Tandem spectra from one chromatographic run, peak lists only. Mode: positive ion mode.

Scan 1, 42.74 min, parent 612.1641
- INTENSE: 223.064; 281.051; 285.010; 299.062; 355.070; 356.071; 357.068
- MODERATE: 149.045; 151.042; 221.084; 222.085; 225.044; 239.095; 283.048; 286.010; 287.006; 300.064; 301.059; 402.983; 417.036; 420.993
- FAINT: 100.112; 164.029; 167.056; 240.095; 241.090; 282.052; 286.265; 344.974; 346.973; 368.380; 400.985; 401.985; 418.991; 532.589; 575.486

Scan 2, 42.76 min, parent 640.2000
- INTENSE: 223.063; 281.051; 299.062; 355.070
- MODERATE: 297.082
- FAINT: 94.065; 96.006; 100.112; 127.153; 184.073; 223.275; 225.045; 230.872; 284.261; 285.010; 344.420; 367.095; 421.268; 448.871; 455.338; 542.565; 564.143

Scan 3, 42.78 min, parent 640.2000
- INTENSE: 281.020; 297.023; 298.918; 355.050; 371.055; 595.015
- MODERATE: 372.998; 577.466; 621.667; 622.407
- FAINT: 223.082; 283.021; 468.513; 559.508; 576.679; 583.276; 623.427

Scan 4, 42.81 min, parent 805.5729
- INTENSE: 280.993; 282.038; 356.010; 371.191; 372.156; 429.088; 430.036; 445.092; 446.192; 503.190; 504.185; 525.243; 620.651; 742.194; 787.594
- MODERATE: 230.991; 297.147; 298.048; 313.291; 339.222; 355.110; 390.090; 493.138; 519.276; 520.122; 524.208; 575.562; 588.529; 633.545; 649.592; 651.331; 745.715; 747.738; 759.577; 786.944; 788.625

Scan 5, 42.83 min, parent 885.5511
- INTENSE: 625.502
- MODERATE: 339.269; 700.619; 867.513
- FAINT: 343.299; 581.318; 615.641; 713.588; 787.605; 798.684; 825.568; 849.444; 854.416

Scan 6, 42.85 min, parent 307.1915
- INTENSE: 141.039; 148.967; 166.944; 289.157
- MODERATE: 71.065; 85.099; 99.050

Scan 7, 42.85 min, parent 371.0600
- INTENSE: 195.036
- MODERATE: 116.968; 268.950; 310.997; 329.008; 371.055
- FAINT: 118.984; 159.015; 192.897; 353.044

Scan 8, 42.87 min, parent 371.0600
- INTENSE: 259.159; 328.997; 352.998; 355.075
- MODERATE: 128.999; 146.990; 194.982; 241.162; 294.990; 310.943
- FAINT: 203.039; 237.041; 252.927; 269.044; 313.087; 325.258; 326.235; 329.806; 354.200

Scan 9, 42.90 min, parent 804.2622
- INTENSE: 281.020; 355.015; 371.050; 429.036; 445.081; 503.079; 741.025
- MODERATE: 266.943; 297.045; 340.978; 389.136; 519.145; 619.612; 785.587
- FAINT: 206.981; 223.035; 503.722; 523.182; 725.291; 786.613

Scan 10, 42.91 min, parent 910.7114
- INTENSE: 791.505
- MODERATE: 267.177; 431.149; 514.358; 576.556; 626.641; 641.117; 648.727; 649.581; 650.628; 707.705; 725.772; 756.564; 786.642; 792.791; 825.485; 847.069; 850.427; 852.842; 878.072; 892.612
- FAINT: 207.120; 283.061; 309.236; 433.493; 524.725; 565.204; 581.186; 721.557; 807.569; 823.579; 826.648; 837.610; 863.068; 876.816; 880.520

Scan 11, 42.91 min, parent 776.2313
- INTENSE: 184.073; 355.070; 359.029
- MODERATE: 97.985; 149.045; 185.075; 206.065; 223.064; 225.043; 238.233; 281.050; 285.010; 299.062; 341.019; 447.345; 451.680; 460.345; 485.502; 558.406; 604.491; 750.495
- FAINT: 116.159

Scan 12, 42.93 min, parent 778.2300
- INTENSE: 505.106; 743.180
- MODERATE: 280.969; 283.049; 355.135; 356.134; 357.067; 371.079; 372.099; 373.179; 429.175; 430.139; 431.092; 445.100; 446.093; 447.085; 503.124; 504.146; 521.152; 727.046; 742.162
- FAINT: 184.059; 282.070; 297.112; 298.114; 299.076; 341.047; 342.052; 389.119; 519.282; 606.564; 741.202; 760.682

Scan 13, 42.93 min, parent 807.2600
- INTENSE: 282.028; 372.035; 373.038; 430.071; 431.055; 432.099; 504.212; 505.099; 506.131; 743.256; 744.233
- MODERATE: 281.018; 282.989; 283.971; 297.117; 298.060; 299.154; 355.019; 356.147; 357.051; 358.040; 370.982; 374.038; 429.208; 446.078; 447.157; 448.160; 503.084; 520.191; 521.182; 522.215; 665.551; 666.642; 733.496; 788.530; 789.427

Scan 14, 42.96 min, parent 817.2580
- INTENSE: 600.536; 601.529
- MODERATE: 599.630; 633.670
- FAINT: 314.314; 645.522; 772.647; 800.811

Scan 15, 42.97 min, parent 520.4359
- INTENSE: 155.192; 447.430; 457.287; 475.412; 502.323; 503.408
- MODERATE: 123.056; 150.986; 169.129; 186.861; 281.086; 285.051; 306.173; 307.245; 315.106; 353.169; 390.275; 403.296; 407.291; 413.256; 419.292; 427.250; 439.416; 446.315; 474.802; 476.362; 484.368; 492.730; 504.259; 505.445
- FAINT: 153.183; 167.041; 367.292; 377.195; 406.487; 425.371

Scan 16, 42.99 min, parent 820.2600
- INTENSE: 184.073; 195.003
- MODERATE: 625.516; 647.503; 648.499
- FAINT: 95.085; 98.060; 109.101; 176.991; 196.006; 339.289; 626.519

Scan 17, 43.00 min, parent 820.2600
- INTENSE: 625.570; 647.551; 648.536
- MODERATE: 194.951; 600.643; 601.546; 602.550; 626.507
- FAINT: 184.055; 433.356; 489.265; 575.604; 603.614; 634.673; 635.584; 665.503; 666.627; 761.607; 801.445; 802.469

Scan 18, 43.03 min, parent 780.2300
- INTENSE: 745.124
- MODERATE: 357.176; 373.090; 431.168; 432.152; 433.204; 447.117; 448.221; 449.208; 505.146; 506.234; 507.221; 743.682
- FAINT: 209.007; 267.023; 281.209; 282.052; 283.139; 284.114; 298.247; 299.210; 343.079; 355.186; 358.098; 371.054; 372.018; 374.241; 375.141; 390.262; 430.149; 445.333; 504.419; 521.291; 522.128; 523.210; 745.916

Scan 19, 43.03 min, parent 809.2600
- INTENSE: 184.073; 343.195
- MODERATE: 117.068; 214.948; 267.065; 313.273; 392.305; 420.445; 449.206; 481.743; 620.543; 637.383; 637.488; 673.373; 756.489; 769.072

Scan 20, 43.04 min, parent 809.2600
- INTENSE: 282.988; 343.137; 373.047; 374.152; 431.056; 432.096; 448.160; 505.164; 506.132; 507.097; 508.096; 623.598; 624.540; 637.491; 745.495; 746.186
- MODERATE: 280.935; 282.063; 284.042; 357.019; 358.031; 358.997; 371.126; 372.096; 375.007; 433.134; 434.039; 446.028; 447.085; 449.156; 522.208; 523.110; 524.122; 655.404; 790.563; 791.538

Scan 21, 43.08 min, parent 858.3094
- INTENSE: 283.041; 598.477; 673.602; 840.716
- MODERATE: 220.981; 355.056; 371.096; 397.253; 518.867; 546.262; 575.730; 576.624; 597.555; 599.673; 601.876; 604.564; 605.505; 652.547; 655.772; 660.562; 672.598; 674.620; 684.396; 686.624; 757.535; 760.650; 770.563; 771.612; 773.852; 784.555; 797.748; 810.414; 822.533; 828.382; 839.760; 841.913

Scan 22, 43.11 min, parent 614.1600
- INTENSE: 597.158
- MODERATE: 280.994; 282.001; 283.047; 297.110; 298.177; 299.068; 357.181; 371.098; 373.110; 375.041; 596.204
- FAINT: 300.292; 301.167; 355.141; 356.148; 358.099; 359.162; 372.138; 594.792

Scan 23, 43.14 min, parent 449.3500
- INTENSE: 141.086; 142.119; 289.034; 290.125; 291.171
- MODERATE: 85.098; 86.104; 99.086; 100.104; 143.065; 307.174; 308.255; 309.180; 313.321; 431.384
- FAINT: 148.994; 150.073; 433.179

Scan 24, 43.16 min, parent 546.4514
- INTENSE: 447.391
- MODERATE: 528.335; 529.465
- FAINT: 361.425; 406.418; 441.330; 446.316; 459.317; 483.304; 501.413

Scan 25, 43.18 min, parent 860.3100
- INTENSE: 599.592; 675.646; 802.703; 842.634
- MODERATE: 207.972; 356.304; 371.136; 532.362; 535.289; 536.526; 548.431; 562.492; 576.710; 600.622; 604.386; 661.653; 674.699; 687.388; 688.714; 719.457; 743.667; 759.522; 762.656; 768.179; 772.681; 773.875; 781.307; 800.308; 801.594; 814.955; 824.615; 827.228; 828.932; 830.468; 841.713; 843.736

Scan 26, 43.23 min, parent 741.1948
- INTENSE: 383.290; 600.514; 643.645; 681.375; 682.576; 696.817; 705.647; 722.536; 723.527; 724.646
- MODERATE: 184.053; 269.210; 281.046; 295.020; 307.193; 395.334; 450.389; 459.240; 472.315; 485.202; 567.137; 568.541; 569.537; 581.688; 595.225; 625.511; 626.468; 627.245; 640.549; 642.622; 649.505; 684.667; 685.457; 692.651; 695.774; 706.674

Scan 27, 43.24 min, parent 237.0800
- INTENSE: 116.968; 195.036
- MODERATE: 134.979; 237.083
- FAINT: 152.989

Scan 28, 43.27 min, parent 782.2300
- INTENSE: 747.176

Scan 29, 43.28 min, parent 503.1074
- INTENSE: 149.045; 281.051; 299.062; 344.977; 415.037
- MODERATE: 167.055; 221.084; 239.095; 326.965; 341.019; 359.029
- FAINT: 147.066; 225.044

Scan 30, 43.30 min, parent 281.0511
- INTENSE: 221.085; 253.124; 263.227
- MODERATE: 105.110; 111.094; 167.172; 169.169; 189.167; 203.165; 207.117; 217.163; 224.209; 225.105; 235.203; 239.076; 245.194; 264.010; 265.072; 267.067
- FAINT: 108.987; 123.037; 139.160; 149.176; 157.196; 179.227; 193.092; 199.129; 208.937; 209.944; 223.044; 238.286; 266.018

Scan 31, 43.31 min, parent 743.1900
- INTENSE: 194.953; 382.325; 383.258; 549.548; 571.504; 602.580; 645.557; 724.690; 725.654
- MODERATE: 251.149; 346.189; 384.152; 423.296; 430.750; 471.297; 481.366; 530.643; 551.481; 572.545; 576.989; 589.648; 600.588; 601.631; 603.752; 605.484; 611.567; 644.793; 679.645; 683.413; 684.978; 687.582; 697.619; 698.657; 711.479; 714.985; 735.170

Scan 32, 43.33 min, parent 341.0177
- INTENSE: 324.987; 341.018
- FAINT: 91.058

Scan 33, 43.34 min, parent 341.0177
- INTENSE: 325.003
- MODERATE: 281.205; 295.190; 299.271; 322.361; 323.276
- FAINT: 73.093; 111.118; 265.157; 266.273; 267.209; 285.303; 298.217; 305.327; 324.350; 325.948

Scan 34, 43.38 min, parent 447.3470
- INTENSE: 141.061; 289.023
- MODERATE: 99.092; 307.125
- FAINT: 148.916

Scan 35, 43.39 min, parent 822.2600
- INTENSE: 184.073
- MODERATE: 101.039; 130.876; 174.821; 187.871; 195.004; 197.770; 216.921; 274.710; 281.142; 447.323; 450.081; 596.515; 657.626; 683.419; 712.188; 736.970
- FAINT: 705.363

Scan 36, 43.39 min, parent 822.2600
- INTENSE: 575.508; 604.464; 649.616; 766.530; 804.678
- MODERATE: 184.022; 222.017; 355.013; 371.161; 373.216; 459.257; 483.310; 505.035; 576.480; 605.585; 610.581; 623.609; 625.519; 626.508; 627.557; 636.591; 637.765; 648.541; 668.510; 727.061; 728.400; 747.819; 748.486; 762.094; 762.895; 763.526; 764.368; 765.253; 777.688; 787.374; 803.832

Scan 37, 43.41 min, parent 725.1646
- INTENSE: 552.560; 627.581; 665.407; 666.567; 706.625; 707.583
- MODERATE: 184.018; 269.193; 321.221; 323.098; 414.236; 427.128; 459.296; 502.460; 503.278; 507.303; 535.531; 540.531; 549.201; 553.431; 564.526; 575.625; 596.537; 626.615; 634.952; 637.085; 649.580; 651.261; 653.576; 667.496; 679.532; 680.577; 681.631; 689.500; 708.591; 712.924

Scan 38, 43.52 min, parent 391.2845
- INTENSE: 113.033; 148.960; 279.130
- MODERATE: 71.088; 166.955; 260.909
- FAINT: 233.038; 278.263; 279.876; 373.275

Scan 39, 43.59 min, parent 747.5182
- INTENSE: 575.551
- MODERATE: 184.049; 337.252; 364.300; 365.293; 469.353; 649.769; 728.951; 729.676; 730.772
- FAINT: 263.165; 301.163; 313.339; 362.230; 363.245; 417.222; 449.351; 467.428; 473.549; 491.299; 535.344; 549.500; 576.625; 593.859; 603.630; 621.575; 687.578; 711.862

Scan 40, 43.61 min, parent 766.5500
- INTENSE: 549.555; 625.514; 748.495; 749.593
- MODERATE: 375.312; 403.324; 521.556; 581.574; 668.607; 703.511; 731.466
- FAINT: 184.116; 267.299; 335.282; 364.342; 382.372; 392.318; 406.408; 437.155; 505.346; 592.546; 603.167; 626.566; 628.512; 661.794; 685.730; 690.629; 706.779; 708.757; 721.490; 722.350; 723.628; 738.298

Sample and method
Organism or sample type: Mus musculus
Acquired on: LTQ Orbitrap Velos
Sample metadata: material: lung; method: lipidomics LC-MS/MS positive mode, LTQ Orbitrap Velos; time: 4 days
Dataset: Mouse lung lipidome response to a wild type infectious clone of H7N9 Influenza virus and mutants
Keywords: omics, lipidomics, H7N9
